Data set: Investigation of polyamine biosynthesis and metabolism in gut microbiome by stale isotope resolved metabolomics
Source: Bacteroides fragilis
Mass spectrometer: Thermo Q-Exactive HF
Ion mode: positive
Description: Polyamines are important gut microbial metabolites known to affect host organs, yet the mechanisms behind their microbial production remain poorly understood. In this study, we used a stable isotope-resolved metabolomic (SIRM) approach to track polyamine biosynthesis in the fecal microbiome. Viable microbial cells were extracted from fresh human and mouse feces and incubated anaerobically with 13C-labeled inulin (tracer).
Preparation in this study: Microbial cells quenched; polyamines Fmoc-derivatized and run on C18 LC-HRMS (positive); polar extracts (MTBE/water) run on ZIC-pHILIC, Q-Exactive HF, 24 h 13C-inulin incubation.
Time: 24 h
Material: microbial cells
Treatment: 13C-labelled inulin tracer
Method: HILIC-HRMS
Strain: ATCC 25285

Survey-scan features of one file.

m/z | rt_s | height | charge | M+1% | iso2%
253.9273 | 902 | 2.4e5 | - | - | -
254.3913 | 903 | 3.8e5 | 1 | 16 | -
273.1445 | 903 | 2.4e5 | - | - | -
115.0869 | 903 | 8.4e5 | - | - | -
74.0971 | 903 | 6.6e5 | - | - | -
161.1285 | 905 | 1.8e6 | - | - | -
188.1394 | 907 | 2.6e5 | - | - | -
194.1177 | 907 | 3.1e5 | - | - | -
158.1653 | 907 | 2.2e5 | - | - | -
243.1452 | 908 | 1.3e6 | - | - | -
95.0609 | 908 | 7.2e5 | - | - | -
130.1592 | 908 | 6.6e5 | - | - | -
350.2238 | 908 | 4.6e5 | - | - | -
74.0971 | 908 | 7.0e5 | - | - | -
86.0606 | 908 | 3.6e5 | - | - | -
222.1125 | 908 | 3.2e5 | - | - | -
319.1613 | 910 | 4.4e5 | - | - | -
116.0709 | 911 | 1.9e6 | - | - | -
333.1656 | 911 | 3.6e5 | - | - | -
114.0917 | 912 | 9.0e5 | - | - | -
114.0553 | 912 | 3.3e5 | - | - | -
101.0795 | 913 | 7.0e5 | - | - | -
104.0710 | 913 | 1.9e6 | - | - | -
130.1592 | 913 | 5.8e5 | - | - | -
101.0795 | 914 | 7.1e5 | - | - | -
104.0710 | 915 | 2.0e6 | - | - | -
104.0711 | 918 | 1.9e6 | - | - | -
104.0710 | 920 | 2.0e6 | - | - | -
101.0795 | 921 | 6.4e5 | - | - | -
116.0709 | 921 | 1.4e6 | - | - | -
229.1184 | 921 | 1.4e6 | - | - | -
74.0971 | 921 | 6.8e5 | - | - | -
130.1592 | 921 | 5.9e5 | - | - | -
259.1289 | 921 | 5.9e5 | - | - | -
146.1289 | 921 | 4.1e5 | - | - | -
133.5843 | 922 | 1.2e6 | - | - | -
101.0795 | 922 | 6.1e5 | - | - | -
101.0795 | 923 | 6.9e5 | - | - | -
89.0796 | 923 | 4.0e5 | - | - | -
267.1647 | 926 | 3.8e5 | - | - | -
203.1505 | 926 | 2.6e5 | - | - | -
200.1111 | 926 | 2.5e5 | 1 | 17 | -
303.1552 | 927 | 2.3e5 | - | - | -
309.1656 | 929 | 2.8e5 | - | - | -
199.1079 | 929 | 2.6e6 | - | - | -
84.0814 | 933 | 7.8e5 | - | - | -
74.0971 | 933 | 6.7e5 | - | - | -
247.1402 | 933 | 3.4e5 | - | - | -
175.1191 | 933 | 3.2e5 | - | - | -
130.0864 | 934 | 7.7e5 | - | - | -
128.0708 | 935 | 4.3e5 | - | - | -
84.0814 | 936 | 1.8e6 | - | - | -
130.0865 | 936 | 1.7e6 | - | - | -
112.0875 | 936 | 1.6e6 | - | - | -
102.0918 | 939 | 1.2e6 | - | - | -
133.0973 | 939 | 1.4e6 | - | - | -
149.1167 | 942 | 2.6e5 | - | - | -
271.1596 | 943 | 7.8e5 | - | - | -
112.0873 | 943 | 1.5e6 | - | - | -
147.1056 | 943 | 5.5e5 | - | - | -
147.1038 | 943 | 2.2e5 | - | - | -
207.6267 | 944 | 4.0e5 | - | - | -
257.1531 | 945 | 4.4e5 | - | - | -
85.0847 | 946 | 2.6e6 | - | - | -
147.1063 | 946 | 7.4e5 | - | - | -
194.0847 | 946 | 1.7e6 | - | - | -
359.2042 | 947 | 3.2e5 | - | - | -
147.2364 | 947 | 2.2e5 | - | - | -
146.9889 | 948 | 2.5e5 | - | - | -
129.0742 | 949 | 2.1e6 | - | - | -
147.6305 | 950 | 2.9e5 | - | - | -
147.1193 | 950 | 7.4e5 | - | - | -
147.1196 | 951 | 1.0e6 | - | - | -
115.0869 | 951 | 8.3e5 | - | - | -
146.9141 | 951 | 2.9e5 | - | - | -
170.0982 | 951 | 2.5e5 | - | - | -
147.0103 | 951 | 7.5e5 | - | - | -
146.9896 | 951 | 3.8e5 | - | - | -
337.1822 | 951 | 3.6e5 | - | - | -
84.0371 | 951 | 3.1e5 | - | - | -
315.2003 | 952 | 7.0e5 | - | - | -
84.1250 | 952 | 4.4e5 | - | - | -
169.0948 | 952 | 2.8e6 | - | - | -
128.0652 | 952 | 2.5e5 | - | - | -
173.1285 | 953 | 4.4e5 | - | - | -
84.0783 | 953 | 4.0e5 | - | - | -
191.1028 | 953 | 3.6e5 | - | - | -
358.2006 | 954 | 2.2e6 | - | - | -
148.1103 | 954 | 1.4e6 | 1 | 8 | -
129.1024 | 954 | 1.4e6 | - | - | -
117.1025 | 954 | 1.2e6 | 1 | 7 | -
115.0869 | 954 | 8.7e5 | - | - | -
143.0817 | 954 | 8.7e5 | - | - | -
114.0553 | 954 | 5.3e5 | - | - | -
146.5978 | 954 | 3.1e5 | - | - | -
160.0605 | 955 | 4.2e5 | - | - | -
148.1188 | 955 | 3.7e5 | - | - | -
131.0902 | 956 | 1.5e6 | - | - | -
85.0654 | 956 | 7.6e5 | - | - | -
82.0657 | 956 | 5.7e5 | - | - | -
144.0656 | 956 | 5.1e5 | - | - | -
147.1199 | 956 | 1.0e6 | - | - | -
147.1238 | 956 | 3.9e5 | - | - | -
85.0784 | 956 | 3.3e5 | - | - | -
145.0972 | 956 | 2.7e5 | - | - | -
147.2138 | 957 | 4.5e5 | - | - | -
146.9898 | 958 | 2.8e5 | - | - | -
128.0651 | 958 | 2.4e5 | - | - | -
147.2147 | 959 | 5.2e5 | - | - | -
147.1222 | 959 | 4.5e5 | - | - | -
147.0130 | 959 | 2.3e5 | - | - | -
111.0920 | 959 | 2.2e5 | - | - | -
101.0795 | 960 | 8.0e5 | - | - | -
133.0973 | 960 | 7.7e5 | 1 | 9 | -
85.0654 | 960 | 7.0e5 | - | - | -
84.0843 | 961 | 3.9e5 | - | - | -
128.0765 | 961 | 2.6e5 | - | - | -
259.1709 | 961 | 3.8e5 | 2 | 31 | -
104.0710 | 962 | 1.3e6 | - | - | -
125.0711 | 962 | 2.9e5 | - | - | -
129.0745 | 965 | 1.3e6 | - | - | -
147.1064 | 966 | 4.4e5 | - | - | -
359.1641 | 966 | 2.3e5 | - | - | -
85.0849 | 967 | 1.5e6 | - | - | -
129.0742 | 967 | 1.2e6 | - | - | -
99.0921 | 968 | 2.4e6 | - | - | -
74.0971 | 969 | 7.0e5 | - | - | -
112.0872 | 969 | 5.6e5 | - | - | -
114.0917 | 969 | 7.4e5 | - | - | -
319.1501 | 969 | 7.0e5 | - | - | -
229.1427 | 970 | 2.8e5 | - | - | -
130.1592 | 971 | 5.7e5 | - | - | -
191.0768 | 971 | 3.9e5 | - | - | -
133.0973 | 973 | 6.7e5 | - | - | -
104.0710 | 973 | 1.6e6 | - | - | -
285.1670 | 974 | 1.6e6 | - | - | -
255.0976 | 974 | 1.5e6 | 1 | 15 | -
304.1767 | 974 | 1.1e6 | 1 | 18 | -
129.0745 | 974 | 5.6e5 | - | - | -
123.0555 | 974 | 3.8e5 | - | - | -
130.0976 | 975 | 6.9e5 | - | - | -
127.0980 | 976 | 6.6e5 | - | - | -
112.0873 | 976 | 6.4e5 | - | - | -
99.0921 | 976 | 1.2e6 | - | - | -
114.0916 | 976 | 7.3e5 | - | - | -
130.1592 | 976 | 5.3e5 | - | - | -
252.1633 | 976 | 2.5e5 | - | - | -
95.0609 | 977 | 7.9e5 | - | - | -
95.0609 | 979 | 9.5e5 | - | - | -
127.0980 | 979 | 2.0e6 | - | - | -
114.0917 | 979 | 7.8e5 | - | - | -
129.1136 | 981 | 6.8e5 | - | - | -
130.1591 | 981 | 5.1e5 | - | - | -
128.0819 | 981 | 2.2e5 | - | - | -
114.0917 | 982 | 7.6e5 | - | - | -
95.0609 | 983 | 1.1e6 | - | - | -
175.2501 | 983 | 8.0e5 | - | - | -
104.0710 | 984 | 1.3e6 | - | - | -
174.9857 | 984 | 5.6e5 | - | - | -
259.1597 | 984 | 2.4e5 | - | - | -
102.0920 | 984 | 1.2e6 | - | - | -
174.9889 | 984 | 6.2e5 | - | - | -
129.1136 | 985 | 1.5e6 | - | - | -
175.1117 | 985 | 9.1e5 | - | - | -
70.0658 | 985 | 1.9e6 | - | - | -
143.0928 | 985 | 2.5e5 | - | - | -
175.1069 | 986 | 4.7e5 | - | - | -
174.9584 | 986 | 3.2e5 | - | - | -
95.0609 | 987 | 1.1e6 | - | - | -
146.1653 | 987 | 3.0e5 | - | - | -
145.1085 | 988 | 2.5e6 | - | - | -
174.8610 | 988 | 3.3e5 | - | - | -
258.1562 | 988 | 2.1e6 | - | - | -
175.1094 | 988 | 1.3e6 | - | - | -
175.1261 | 990 | 9.4e5 | - | - | -
175.1028 | 990 | 3.4e5 | - | - | -
175.1360 | 990 | 2.8e5 | - | - | -
130.0924 | 991 | 3.1e5 | - | - | -
175.1274 | 991 | 1.3e6 | - | - | -
410.1891 | 991 | 3.0e5 | - | - | -
174.9856 | 992 | 9.7e5 | - | - | -
130.0917 | 992 | 4.4e5 | - | - | -
130.1167 | 992 | 2.9e5 | - | - | -
174.9599 | 992 | 3.5e5 | - | - | -
71.0692 | 993 | 2.8e5 | - | - | -
114.0553 | 994 | 2.1e6 | 1 | 7 | -
181.1393 | 994 | 6.5e5 | - | - | -
158.0926 | 994 | 4.9e5 | - | - | -
110.0716 | 994 | 3.0e5 | - | - | -
523.3426 | 994 | 2.9e5 | - | - | -
144.1006 | 994 | 2.7e5 | - | - | -
85.0766 | 994 | 4.4e5 | - | - | -
175.1045 | 994 | 4.1e5 | - | - | -
219.1090 | 994 | 2.6e5 | - | - | -
188.0904 | 995 | 6.5e5 | - | - | -
128.0951 | 995 | 4.8e5 | - | - | -
130.0919 | 995 | 4.8e5 | - | - | -
161.1032 | 995 | 3.1e5 | - | - | -
130.0121 | 995 | 2.7e5 | - | - | -
132.1020 | 995 | 2.6e5 | - | - | -
127.0922 | 995 | 2.2e5 | - | - | -
114.0553 | 996 | 2.5e6 | - | - | -
128.0820 | 996 | 1.9e6 | - | - | -
60.0564 | 996 | 1.2e6 | - | - | -
174.4506 | 996 | 3.9e5 | - | - | -
146.1118 | 996 | 2.4e5 | - | - | -
386.2067 | 997 | 8.7e5 | 1 | 23 | -
159.0878 | 997 | 2.5e5 | - | - | -
128.1014 | 997 | 1.8e6 | - | - | -
143.0929 | 997 | 7.2e5 | - | - | -
140.0932 | 997 | 2.8e5 | - | - | -
127.1036 | 997 | 2.7e5 | - | - | -
131.0948 | 998 | 8.6e5 | - | - | -
171.0878 | 998 | 6.5e5 | - | - | -
116.0822 | 998 | 3.9e5 | - | - | -
114.1029 | 998 | 2.3e5 | - | - | -
135.1144 | 998 | 2.1e5 | - | - | -
125.0824 | 998 | 3.2e5 | - | - | -
175.1113 | 999 | 1.9e6 | - | - | -
350.2349 | 999 | 5.6e5 | - | - | -
175.7912 | 999 | 3.5e5 | - | - | -
148.1081 | 999 | 8.8e5 | - | - | -
175.1358 | 1000 | 3.2e5 | - | - | -
175.0913 | 1000 | 2.9e5 | - | - | -
177.1230 | 1000 | 8.0e5 | - | - | -
197.1011 | 1000 | 7.2e5 | - | - | -
371.2126 | 1000 | 6.1e5 | 1 | 22 | -
189.0983 | 1000 | 2.9e5 | - | - | -
177.1193 | 1000 | 2.3e5 | - | - | -
86.0606 | 1001 | 3.3e5 | - | - | -
101.0795 | 1002 | 7.5e5 | - | - | -
174.9579 | 1002 | 3.9e5 | - | - | -
175.3753 | 1002 | 2.1e5 | - | - | -
174.9887 | 1003 | 4.8e5 | - | - | -
130.1037 | 1003 | 3.5e5 | - | - | -
130.1592 | 1004 | 6.5e5 | - | - | -
175.1282 | 1004 | 8.9e5 | - | - | -
114.0553 | 1007 | 1.2e6 | - | - | -
84.0814 | 1007 | 1.1e6 | - | - | -
104.0710 | 1008 | 1.2e6 | - | - | -
147.5874 | 1008 | 5.6e5 | - | - | -
174.9860 | 1008 | 4.1e5 | - | - | -
145.1085 | 1009 | 1.4e6 | - | - | -
130.1592 | 1009 | 5.3e5 | - | - | -
60.0452 | 1009 | 3.9e5 | - | - | -
119.0899 | 1009 | 3.0e5 | - | - | -
74.0971 | 1010 | 8.2e5 | - | - | -
219.0829 | 1010 | 2.5e5 | - | - | -
114.0553 | 1013 | 8.0e5 | - | - | -
174.9858 | 1014 | 3.3e5 | - | - | -
114.0553 | 1016 | 5.1e5 | - | - | -
175.1112 | 1016 | 4.6e5 | - | - | -
175.2503 | 1017 | 3.7e5 | - | - | -
104.0711 | 1017 | 1.5e6 | - | - | -
74.0971 | 1017 | 7.4e5 | - | - | -
130.0865 | 1017 | 2.4e5 | - | - | -
128.0708 | 1018 | 7.8e5 | - | - | -
114.0917 | 1018 | 7.3e5 | - | - | -
175.1282 | 1018 | 3.8e5 | - | - | -
189.1347 | 1021 | 3.1e5 | - | - | -
174.9859 | 1021 | 2.1e5 | - | - | -
101.0795 | 1022 | 6.8e5 | - | - | -
84.0814 | 1022 | 7.4e5 | - | - | -
104.0711 | 1023 | 1.4e6 | - | - | -
84.0814 | 1023 | 7.7e5 | - | - | -
114.0917 | 1024 | 7.5e5 | - | - | -
104.0711 | 1025 | 1.4e6 | - | - | -
175.1119 | 1025 | 2.9e5 | - | - | -
127.0981 | 1025 | 2.6e6 | - | - | -
175.1282 | 1026 | 2.7e5 | - | - | -
104.0711 | 1026 | 1.4e6 | - | - | -
74.0971 | 1026 | 7.4e5 | - | - | -
127.0981 | 1028 | 2.4e6 | - | - | -
175.1280 | 1028 | 2.2e5 | - | - | -
74.0971 | 1029 | 7.5e5 | - | - | -
130.1592 | 1029 | 5.1e5 | - | - | -
175.1109 | 1032 | 2.2e5 | - | - | -
104.0710 | 1032 | 1.4e6 | - | - | -
114.0917 | 1032 | 7.1e5 | - | - | -
74.0971 | 1032 | 7.0e5 | - | - | -
215.1272 | 1032 | 6.6e5 | - | - | -
200.1143 | 1032 | 3.6e5 | - | - | -
155.0816 | 1032 | 2.2e5 | - | - | -
272.1550 | 1033 | 2.8e5 | - | - | -
101.0795 | 1034 | 6.7e5 | - | - | -
74.0971 | 1035 | 7.5e5 | - | - | -
84.0814 | 1035 | 5.9e5 | - | - | -
130.1592 | 1035 | 4.8e5 | - | - | -
128.9537 | 1036 | 2.3e5 | - | - | -
214.1177 | 1036 | 2.4e5 | - | - | -
74.0971 | 1037 | 7.5e5 | - | - | -
84.0814 | 1037 | 5.5e5 | - | - | -
104.0711 | 1037 | 1.4e6 | - | - | -
59.0612 | 1037 | 2.7e6 | - | - | -
271.1514 | 1037 | 2.3e6 | - | - | -
114.0917 | 1037 | 7.6e5 | - | - | -
128.0708 | 1037 | 4.6e5 | - | - | -
214.1420 | 1038 | 2.2e5 | - | - | -
320.1718 | 1038 | 8.1e5 | - | - | -
245.1439 | 1038 | 6.2e5 | - | - | -
84.0814 | 1039 | 6.0e5 | - | - | -
74.0971 | 1040 | 7.9e5 | - | - | -
104.0712 | 1040 | 1.4e6 | - | - | -
100.0778 | 1041 | 2.2e5 | - | - | -
84.0814 | 1043 | 5.1e5 | - | - | -
104.0711 | 1045 | 1.4e6 | - | - | -
74.0971 | 1045 | 7.6e5 | - | - | -
103.1315 | 1045 | 2.9e5 | - | - | -
86.0606 | 1045 | 2.2e5 | - | - | -
113.1077 | 1046 | 2.2e5 | - | - | -
101.0795 | 1046 | 6.6e5 | - | - | -
86.0606 | 1047 | 2.2e5 | - | - | -
84.0814 | 1047 | 4.8e5 | - | - | -
100.0784 | 1048 | 2.2e5 | - | - | -
60.0452 | 1049 | 3.0e5 | - | - | -
202.1299 | 1050 | 2.4e5 | - | - | -
128.9537 | 1050 | 2.3e5 | - | - | -
104.0710 | 1050 | 1.5e6 | - | - | -
101.0795 | 1050 | 6.3e5 | 1 | 3 | -
131.0817 | 1050 | 3.0e5 | - | - | -
128.0708 | 1050 | 3.0e5 | - | - | -
74.0971 | 1050 | 7.2e5 | - | - | -
130.0978 | 1051 | 9.5e5 | - | - | -
104.0710 | 1051 | 1.5e6 | - | - | -
74.0971 | 1054 | 7.1e5 | - | - | -
60.0452 | 1054 | 3.0e5 | - | - | -
84.0813 | 1055 | 3.6e5 | - | - | -
112.0873 | 1055 | 2.7e5 | - | - | -
86.0606 | 1055 | 2.2e5 | - | - | -
84.0814 | 1055 | 3.7e5 | - | - | -
130.0977 | 1056 | 7.3e5 | - | - | -
74.0971 | 1056 | 6.9e5 | - | - | -
101.0795 | 1056 | 6.4e5 | - | - | -
74.0971 | 1057 | 7.6e5 | - | - | -
60.0452 | 1058 | 2.9e5 | - | - | -
59.0612 | 1058 | 2.7e6 | - | - | -
130.0977 | 1059 | 7.8e5 | - | - | -
101.0795 | 1059 | 6.2e5 | - | - | -
86.0606 | 1059 | 2.2e5 | - | - | -
60.0452 | 1059 | 2.9e5 | - | - | -
147.1129 | 1059 | 7.4e5 | - | - | -
101.0795 | 1060 | 6.2e5 | - | - | -
84.0814 | 1060 | 3.8e5 | - | - | -
128.9537 | 1062 | 2.3e5 | - | - | -
103.1320 | 1062 | 2.7e5 | - | - | -
101.0796 | 1063 | 5.9e5 | - | - | -
131.0817 | 1063 | 3.1e5 | - | - | -
74.0971 | 1064 | 7.6e5 | - | - | -
60.0452 | 1064 | 3.1e5 | - | - | -
84.0814 | 1064 | 3.5e5 | - | - | -
116.0709 | 1065 | 2.3e5 | - | - | -
59.0612 | 1066 | 2.6e6 | - | - | -
114.0917 | 1066 | 6.6e5 | - | - | -
101.0795 | 1066 | 6.4e5 | 1 | 3 | -
74.0971 | 1067 | 7.4e5 | - | - | -
84.0814 | 1067 | 3.4e5 | - | - | -
60.0452 | 1067 | 3.1e5 | - | - | -
114.0917 | 1068 | 6.3e5 | - | - | -
101.0798 | 1069 | 5.5e5 | - | - | -
104.0710 | 1069 | 1.6e6 | - | - | -
130.0977 | 1069 | 5.2e5 | - | - | -
59.0612 | 1070 | 2.7e6 | - | - | -
60.0452 | 1071 | 2.9e5 | - | - | -
130.0977 | 1072 | 5.3e5 | - | - | -
59.0612 | 1072 | 2.7e6 | - | - | -
74.0971 | 1072 | 7.5e5 | - | - | -
86.0606 | 1074 | 2.1e5 | - | - | -
103.1315 | 1074 | 2.9e5 | - | - | -
59.0611 | 1076 | 2.1e6 | - | - | -
104.0710 | 1076 | 1.6e6 | - | - | -
130.0977 | 1076 | 5.3e5 | - | - | -
128.9537 | 1076 | 2.5e5 | - | - | -
74.0971 | 1076 | 7.6e5 | - | - | -
84.0814 | 1076 | 3.2e5 | - | - | -
60.0452 | 1076 | 3.0e5 | - | - | -
84.0814 | 1077 | 2.9e5 | - | - | -
101.0795 | 1078 | 6.3e5 | - | - | -
59.0612 | 1079 | 2.5e6 | - | - | -
128.0708 | 1080 | 2.3e5 | 1 | 8 | -
86.0606 | 1081 | 2.2e5 | - | - | -
147.5874 | 1082 | 9.2e5 | - | - | -
74.0971 | 1082 | 7.3e5 | - | - | -
114.0917 | 1082 | 6.5e5 | - | - | -
60.0452 | 1082 | 2.8e5 | - | - | -
103.1316 | 1082 | 2.7e5 | - | - | -
59.0611 | 1083 | 2.6e6 | - | - | -
74.0971 | 1084 | 7.4e5 | - | - | -
60.0452 | 1084 | 2.9e5 | - | - | -
59.0612 | 1084 | 2.7e6 | - | - | -
294.1674 | 1084 | 9.6e5 | 1 | 14 | -
128.9537 | 1084 | 2.5e5 | - | - | -
128.9537 | 1085 | 2.4e5 | - | - | -
101.0795 | 1085 | 6.8e5 | - | - | -
133.0973 | 1085 | 2.3e5 | - | - | -
60.0452 | 1086 | 2.9e5 | - | - | -
132.1133 | 1087 | 5.6e5 | - | - | -
104.0710 | 1088 | 1.6e6 | - | - | -
84.0814 | 1088 | 2.8e5 | - | - | -
59.0612 | 1089 | 2.5e6 | - | - | -
60.0452 | 1089 | 2.8e5 | - | - | -
